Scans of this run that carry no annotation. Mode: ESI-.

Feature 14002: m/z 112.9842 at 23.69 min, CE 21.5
Tall (> 25 %): 68.9943
Medium (5–25 %): 112.9842

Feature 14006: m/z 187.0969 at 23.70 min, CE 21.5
Tall (> 25 %): 125.0959 187.0969
Short (≤ 5 %): 59.0122 63.0646 77.9412 126.0996 138.0026 143.0700 143.1065 158.8917 159.8933 169.0868

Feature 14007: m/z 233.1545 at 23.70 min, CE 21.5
Tall (> 25 %): 233.1542
Short (≤ 5 %): 70.8803 77.0313 83.0485 155.9914 159.0648

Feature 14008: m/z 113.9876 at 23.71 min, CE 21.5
Tall (> 25 %): 68.9943 69.9976 113.9877
Medium (5–25 %): 97.9298
Short (≤ 5 %): 50.0803

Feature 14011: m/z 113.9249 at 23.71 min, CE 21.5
Tall (> 25 %): 68.9942 69.9976 113.9249
Medium (5–25 %): 59.0488
Short (≤ 5 %): 56.0109

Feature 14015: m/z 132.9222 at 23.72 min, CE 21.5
Tall (> 25 %): 115.9194
Medium (5–25 %): 132.9223
Short (≤ 5 %): 100.9322 116.9196

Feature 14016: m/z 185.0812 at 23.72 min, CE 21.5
Tall (> 25 %): 68.9783 141.0910 185.0811
Medium (5–25 %): 68.9825 125.0957 140.8987 156.8938

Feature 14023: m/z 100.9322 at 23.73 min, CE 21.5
Tall (> 25 %): 99.9243 100.9246 100.9322
Short (≤ 5 %): 100.9663 101.0233

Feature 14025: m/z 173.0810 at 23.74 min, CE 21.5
Tall (> 25 %): 111.0802 173.0810
Short (≤ 5 %): 56.0272 59.0123 59.9078 115.9195 116.9279 129.0541 161.8974

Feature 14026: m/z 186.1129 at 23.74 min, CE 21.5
Tall (> 25 %): 125.0959 186.1127
Short (≤ 5 %): 101.1040 142.8982 169.0855

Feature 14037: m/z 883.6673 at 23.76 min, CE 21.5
Tall (> 25 %): 70.3681
Medium (5–25 %): 67.3711 81.5745 82.2375 91.5673 94.7284 96.9597 109.1634 191.6252 606.7557 851.8071

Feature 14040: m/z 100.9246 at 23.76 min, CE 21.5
Tall (> 25 %): 100.9246
Short (≤ 5 %): 83.9301

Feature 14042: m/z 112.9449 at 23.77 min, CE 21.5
Tall (> 25 %): 68.9943

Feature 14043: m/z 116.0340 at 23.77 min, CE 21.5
Tall (> 25 %): 68.9329 99.9244
Medium (5–25 %): 68.9286 73.0279
Short (≤ 5 %): 100.9246

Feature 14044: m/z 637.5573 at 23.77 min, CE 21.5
Tall (> 25 %): 637.5568
Medium (5–25 %): 593.5645
Short (≤ 5 %): 110.1301 118.0260 306.3376

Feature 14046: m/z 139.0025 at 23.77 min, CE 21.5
Tall (> 25 %): 96.9585 111.0077 139.0028

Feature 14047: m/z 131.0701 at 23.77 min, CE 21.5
Tall (> 25 %): 85.0644 87.0437 99.9242 113.9250 131.0700
Medium (5–25 %): 51.9603

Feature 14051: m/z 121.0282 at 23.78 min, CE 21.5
Tall (> 25 %): 121.0282
Medium (5–25 %): 70.1401 70.1444
Short (≤ 5 %): 60.4818 70.9361 72.7087 92.3503 94.0284

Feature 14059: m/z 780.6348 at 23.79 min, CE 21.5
Tall (> 25 %): 112.9842
Medium (5–25 %): 68.9943

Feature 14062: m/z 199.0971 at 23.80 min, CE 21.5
Tall (> 25 %): 155.1069 156.8940 199.0969
Medium (5–25 %): 56.9783 70.9203 110.9415 118.8660 137.0956 152.9149 155.0701 166.8902

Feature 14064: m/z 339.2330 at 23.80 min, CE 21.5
Tall (> 25 %): 339.2331
Short (≤ 5 %): 163.1115

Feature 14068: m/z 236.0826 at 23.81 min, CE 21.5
Tall (> 25 %): 91.9299 174.0087 176.0243 178.0400
Medium (5–25 %): 70.0695 103.9187 107.9253 116.9680 145.9293 147.8391 190.9278 203.9409 220.8683 236.0833

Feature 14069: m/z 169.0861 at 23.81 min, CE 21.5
Tall (> 25 %): 68.9246 68.9289 125.0959 169.0861
Medium (5–25 %): 71.0487 83.0489 97.0645 125.0593
Short (≤ 5 %): 109.0962 137.9810

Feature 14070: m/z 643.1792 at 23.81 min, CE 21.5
Tall (> 25 %): 115.9194 158.9744
Medium (5–25 %): 70.8983 100.9322
Short (≤ 5 %): 132.8584 147.0497 210.0058 264.8073 287.6948 287.7261

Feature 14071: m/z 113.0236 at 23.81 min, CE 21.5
Tall (> 25 %): 68.9943
Short (≤ 5 %): 68.9685

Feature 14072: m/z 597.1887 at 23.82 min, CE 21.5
Tall (> 25 %): 115.9193 158.9744
Medium (5–25 %): 100.9323 112.9842
Short (≤ 5 %): 335.7122 570.0197

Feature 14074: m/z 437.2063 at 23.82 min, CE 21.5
Tall (> 25 %): 112.9843
Medium (5–25 %): 68.9943
Short (≤ 5 %): 174.8571 267.7473 279.8968 290.9667 352.6917

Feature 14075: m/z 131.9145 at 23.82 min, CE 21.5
Tall (> 25 %): 115.9194
Medium (5–25 %): 99.9243 100.9324
Short (≤ 5 %): 70.9677 70.9718

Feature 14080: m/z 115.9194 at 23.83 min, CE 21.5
Tall (> 25 %): 115.9194
Medium (5–25 %): 99.9243
Short (≤ 5 %): 70.4038

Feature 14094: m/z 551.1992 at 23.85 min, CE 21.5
Tall (> 25 %): 112.9842
Medium (5–25 %): 68.9943
Short (≤ 5 %): 55.8901

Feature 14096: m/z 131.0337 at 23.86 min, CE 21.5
Tall (> 25 %): 87.0437 99.9244 113.9249
Medium (5–25 %): 55.9021 69.0331 84.9940 85.0646 98.9377 131.0337

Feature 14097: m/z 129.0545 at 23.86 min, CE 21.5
Tall (> 25 %): 69.9603 85.0280 99.9243 101.0231 129.0545

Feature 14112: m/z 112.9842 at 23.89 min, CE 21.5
Tall (> 25 %): 68.9942
Medium (5–25 %): 112.9842

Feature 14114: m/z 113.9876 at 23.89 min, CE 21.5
Tall (> 25 %): 68.9943 69.9976
Medium (5–25 %): 70.8815 97.9299 113.9875
Short (≤ 5 %): 57.0330 59.0487

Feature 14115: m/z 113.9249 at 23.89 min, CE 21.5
Tall (> 25 %): 68.9943 69.9976 113.9249
Medium (5–25 %): 97.9298
Short (≤ 5 %): 57.0331 59.0485

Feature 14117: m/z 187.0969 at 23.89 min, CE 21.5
Tall (> 25 %): 125.0960 187.0970
Medium (5–25 %): 142.8973 143.8978 158.8922 159.8930
Short (≤ 5 %): 59.0124 99.9243 116.9272 126.0993 143.1064 169.0861

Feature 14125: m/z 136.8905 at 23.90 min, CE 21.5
Tall (> 25 %): 93.0330 136.8905
Short (≤ 5 %): 108.8984 118.0965

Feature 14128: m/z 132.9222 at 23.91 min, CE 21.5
Tall (> 25 %): 115.9194
Medium (5–25 %): 100.9321 132.9222
Short (≤ 5 %): 116.9195

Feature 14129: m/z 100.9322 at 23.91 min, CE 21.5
Tall (> 25 %): 100.9321
Short (≤ 5 %): 83.9292

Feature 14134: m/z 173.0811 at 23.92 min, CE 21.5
Tall (> 25 %): 111.0802 173.0810
Medium (5–25 %): 59.0123 99.9243 115.9193 116.9271 129.0907 129.8777
Short (≤ 5 %): 127.1116 129.0545 129.9359 136.8351 155.0691 156.9063

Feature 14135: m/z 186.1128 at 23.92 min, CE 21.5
Tall (> 25 %): 125.0959 186.1127
Medium (5–25 %): 142.8972 158.8919
Short (≤ 5 %): 139.8898 141.9036 142.0949 149.0091 150.0805

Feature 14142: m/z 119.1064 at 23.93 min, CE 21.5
Tall (> 25 %): 100.9244 101.9228
Medium (5–25 %): 61.8911 79.0261 95.0728 99.9241 101.9283

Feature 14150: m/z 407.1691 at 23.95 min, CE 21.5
Tall (> 25 %): 70.4043 112.9843
Medium (5–25 %): 68.9940 208.4585
Short (≤ 5 %): 54.5762 59.2084 81.6402 97.2667 241.5278

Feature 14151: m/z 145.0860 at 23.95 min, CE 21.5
Tall (> 25 %): 100.9322 115.9194
Medium (5–25 %): 83.0487 99.9242 101.0596 101.9323 116.9193
Short (≤ 5 %): 99.0799 116.9271 145.0855

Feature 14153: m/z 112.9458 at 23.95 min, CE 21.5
Tall (> 25 %): 68.9943

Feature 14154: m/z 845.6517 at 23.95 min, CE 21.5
Tall (> 25 %): 230.1592 299.0669 379.7445 414.8114 583.2360 675.5700 716.6189

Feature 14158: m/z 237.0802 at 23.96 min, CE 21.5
Tall (> 25 %): 92.9275 104.9274 147.0111 148.9546 161.8847 204.9393 237.0804
Medium (5–25 %): 91.9198 108.9224 143.0917 162.8921 177.0283 179.0426

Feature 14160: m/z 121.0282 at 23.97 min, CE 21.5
Tall (> 25 %): 121.0282
Short (≤ 5 %): 94.0283 105.8485

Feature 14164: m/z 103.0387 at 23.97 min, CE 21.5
Tall (> 25 %): 57.0331 59.0487 100.9244 103.0385
Medium (5–25 %): 99.9243

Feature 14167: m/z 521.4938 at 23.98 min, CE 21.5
Tall (> 25 %): 521.4948
Medium (5–25 %): 57.9451
Short (≤ 5 %): 71.0190 111.1312 185.7914

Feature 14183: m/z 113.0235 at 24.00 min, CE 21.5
Tall (> 25 %): 68.9943

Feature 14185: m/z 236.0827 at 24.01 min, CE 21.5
Tall (> 25 %): 174.0081 176.0243 178.0399
Medium (5–25 %): 87.9237 90.9322 91.9298 103.9187 107.9248 145.9298 162.8920 190.9282 203.9405 204.9402 236.0827

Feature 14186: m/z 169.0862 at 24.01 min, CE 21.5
Tall (> 25 %): 68.9665 125.0959 169.0861
Medium (5–25 %): 71.0486 97.0644 125.0593
Short (≤ 5 %): 71.0124 71.0758 95.0122 123.0798

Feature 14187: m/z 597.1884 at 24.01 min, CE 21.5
Tall (> 25 %): 68.9278 115.9193 158.9745
Medium (5–25 %): 100.9324 112.9843
Short (≤ 5 %): 196.8460 337.1264 472.2429

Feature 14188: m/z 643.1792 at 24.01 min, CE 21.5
Tall (> 25 %): 100.9322 115.9193 158.9745
Short (≤ 5 %): 138.1811 160.9969 547.4528

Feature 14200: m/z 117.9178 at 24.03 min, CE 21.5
Tall (> 25 %): 99.9243 117.9178
Medium (5–25 %): 100.9245
Short (≤ 5 %): 101.9228

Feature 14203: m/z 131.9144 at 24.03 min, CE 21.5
Tall (> 25 %): 115.9194
Medium (5–25 %): 99.9245 100.9321

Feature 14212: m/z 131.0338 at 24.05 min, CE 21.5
Tall (> 25 %): 87.0438 99.9243 113.9250 131.0340
Medium (5–25 %): 55.0497 85.0646 95.0392 96.0615 113.0236

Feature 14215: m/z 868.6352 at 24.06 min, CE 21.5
Tall (> 25 %): 115.9194 158.9745
Medium (5–25 %): 100.9322

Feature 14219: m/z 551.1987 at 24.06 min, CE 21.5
Tall (> 25 %): 112.9842
Medium (5–25 %): 68.9942

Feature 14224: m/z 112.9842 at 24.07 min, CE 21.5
Tall (> 25 %): 68.9943
Medium (5–25 %): 112.9842

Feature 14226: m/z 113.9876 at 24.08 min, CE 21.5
Tall (> 25 %): 68.9943 69.9976
Medium (5–25 %): 70.8829 97.9299 113.9876
Short (≤ 5 %): 57.0332 59.0486 70.0284 70.8787

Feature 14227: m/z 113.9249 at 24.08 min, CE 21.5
Tall (> 25 %): 68.9943 69.9976 113.9249
Medium (5–25 %): 59.0486 97.9299
Short (≤ 5 %): 57.0329

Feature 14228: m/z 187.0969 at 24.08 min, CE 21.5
Tall (> 25 %): 125.0959 187.0969
Medium (5–25 %): 142.8971 143.8977 158.8920 159.8930
Short (≤ 5 %): 59.0123 99.9242 115.9192 116.9267 125.0604 126.0995 140.8863 169.0867

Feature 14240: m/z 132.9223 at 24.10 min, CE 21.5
Tall (> 25 %): 115.9194
Medium (5–25 %): 100.9323 132.9222
Short (≤ 5 %): 116.9197

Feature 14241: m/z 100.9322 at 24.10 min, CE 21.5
Tall (> 25 %): 99.9244 100.9246 100.9322
Short (≤ 5 %): 100.9024 100.9661

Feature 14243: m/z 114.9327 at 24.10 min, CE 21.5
Tall (> 25 %): 68.9943 99.9244 114.9327
Medium (5–25 %): 97.9300
Short (≤ 5 %): 71.0124

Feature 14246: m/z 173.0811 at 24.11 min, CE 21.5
Tall (> 25 %): 111.0802 173.0811
Medium (5–25 %): 99.9244 116.9272
Short (≤ 5 %): 59.0124 111.0436 115.9193 129.0541 129.0913 129.8782 131.0815

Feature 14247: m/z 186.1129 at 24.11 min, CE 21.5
Tall (> 25 %): 125.0958 186.1127
Medium (5–25 %): 142.8974 158.8918
Short (≤ 5 %): 92.9737 99.9243 106.9338 115.9198 139.8880 142.1228 143.0707 158.8280 169.0849

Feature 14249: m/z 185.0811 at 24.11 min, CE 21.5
Tall (> 25 %): 125.0958 140.8988 141.0910 156.8938 185.0812
Medium (5–25 %): 97.0644 123.0802 127.8877

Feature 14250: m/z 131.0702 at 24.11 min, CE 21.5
Tall (> 25 %): 87.0437 99.9242 113.9249 131.0696
Medium (5–25 %): 70.9855 70.9898 83.8764 85.0645 112.9801 113.8872

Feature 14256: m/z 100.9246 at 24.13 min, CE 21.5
Tall (> 25 %): 99.9243 100.9246 100.9322
Short (≤ 5 %): 100.9026 100.9660

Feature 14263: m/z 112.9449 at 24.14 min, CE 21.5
Tall (> 25 %): 68.9943

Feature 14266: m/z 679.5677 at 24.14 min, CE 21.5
Tall (> 25 %): 679.5668
Medium (5–25 %): 635.5750
Short (≤ 5 %): 70.4018 70.4061 75.5096 86.9426 106.2014 151.2346

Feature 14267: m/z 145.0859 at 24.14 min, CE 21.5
Tall (> 25 %): 100.9322 115.9193
Medium (5–25 %): 83.0487 99.9243 101.0594 101.9324 116.9195 145.0858
Short (≤ 5 %): 99.0801 116.9271

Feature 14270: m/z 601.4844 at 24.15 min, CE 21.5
Tall (> 25 %): 423.4217
Medium (5–25 %): 349.0958 533.3609

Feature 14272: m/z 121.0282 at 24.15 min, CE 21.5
Tall (> 25 %): 121.0282
Medium (5–25 %): 71.0200
Short (≤ 5 %): 71.0158 82.1047 89.0953 94.0284

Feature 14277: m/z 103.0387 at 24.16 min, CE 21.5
Tall (> 25 %): 57.0331 103.0387
Medium (5–25 %): 59.0488 100.9244

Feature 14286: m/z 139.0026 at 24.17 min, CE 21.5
Tall (> 25 %): 111.0074 139.0035

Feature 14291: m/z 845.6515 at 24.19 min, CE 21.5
Tall (> 25 %): 70.1741
Medium (5–25 %): 96.7830 97.2665 125.2146 206.7809 271.6530 315.1073 723.0072

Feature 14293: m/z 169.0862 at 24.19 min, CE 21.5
Tall (> 25 %): 125.0959 169.0861
Medium (5–25 %): 71.0486 97.0645 125.0596
Short (≤ 5 %): 60.0161 66.9230

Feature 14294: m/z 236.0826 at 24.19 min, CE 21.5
Tall (> 25 %): 91.9299 174.0088 176.0244 178.0400 236.0825
Medium (5–25 %): 103.9186 107.9248 135.9930 145.9295 146.9371

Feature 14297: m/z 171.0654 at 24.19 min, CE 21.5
Tall (> 25 %): 127.0752 171.0651
Medium (5–25 %): 115.9277 127.1115 133.0940 144.9365 158.1201

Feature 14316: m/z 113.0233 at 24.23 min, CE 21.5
Tall (> 25 %): 68.9943

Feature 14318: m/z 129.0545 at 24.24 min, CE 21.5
Tall (> 25 %): 69.9583 85.0281
Medium (5–25 %): 101.0230 129.0541

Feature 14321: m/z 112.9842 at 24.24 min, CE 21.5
Tall (> 25 %): 68.9943
Medium (5–25 %): 112.9842

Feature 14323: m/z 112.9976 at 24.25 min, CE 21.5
Tall (> 25 %): 68.9942

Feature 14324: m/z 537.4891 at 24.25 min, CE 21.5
Tall (> 25 %): 75.0072 537.4864
Medium (5–25 %): 479.4801
Short (≤ 5 %): 61.0465 328.0732

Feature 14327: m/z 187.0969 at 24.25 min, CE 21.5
Tall (> 25 %): 125.0959 187.0969
Short (≤ 5 %): 59.0427 67.9682 90.0726 99.9244 126.0995 143.8981 159.8932 169.0863

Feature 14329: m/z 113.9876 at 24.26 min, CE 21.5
Tall (> 25 %): 68.9942 69.9976
Medium (5–25 %): 113.9875
Short (≤ 5 %): 59.0488

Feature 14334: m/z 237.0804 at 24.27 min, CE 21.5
Tall (> 25 %): 92.9272 108.9225 124.9157 147.0113 148.9540 179.0429 204.9409

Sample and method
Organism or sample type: Solanum lycopersicum
MS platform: Thermo Q Exactive Plus Orbitrap
This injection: strain: Moneymaker; treatment: hypoxia (48 h waterlogging); extract: isopropanol/chloroform/methanol lipid extraction; method: C30 reversed phase, negative mode; material: roots; chromatography: Reversed phase; Thermo Accucore C30 (150 x 2.1mm,2.6um)
Dataset: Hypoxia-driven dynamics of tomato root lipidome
